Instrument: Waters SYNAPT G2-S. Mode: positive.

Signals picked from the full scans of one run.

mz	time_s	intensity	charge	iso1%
144.982	26	8.9e3	-	-
105.954	26	6.4e3	-	-
401.113	26	5.4e3	-	-
146.980	26	4.5e3	-	-
348.070	26	3.4e3	-	-
209.933	26	3.3e3	-	-
82.014	26	3.2e3	-	-
167.994	26	2.7e3	-	-
355.262	26	2.0e3	-	-
769.301	26	1.5e3	-	-
242.882	26	1.2e3	-	-
216.127	26	1.1e3	-	-
307.186	26	1.1e3	-	-
231.120	26	9.6e2	-	-
685.977	26	9.1e2	-	-
561.230	26	9.0e2	-	-
441.296	28	1.9e4	1	28
455.312	28	7.0e3	1	40
471.285	28	3.4e3	-	-
445.222	28	3.2e3	-	-
469.327	28	2.6e3	-	-
690.502	28	2.5e3	-	-
547.470	28	1.3e3	-	-
218.108	28	1.3e3	-	-
453.166	28	1.3e3	-	-
445.526	28	1.2e3	-	-
485.303	30	2.4e3	-	-
688.487	30	2.2e3	-	-
459.273	30	1.5e3	-	-
796.612	30	9.9e2	-	-
657.024	30	8.7e2	-	-
427.278	30	7.2e2	-	-
730.164	32	3.3e3	1	39
365.587	32	2.6e3	-	-
663.453	32	1.9e3	-	-
542.634	32	1.1e3	-	-
701.409	32	1.1e3	-	-
380.223	32	7.8e2	-	-
625.363	34	1.4e3	-	-
530.174	34	1.1e3	-	-
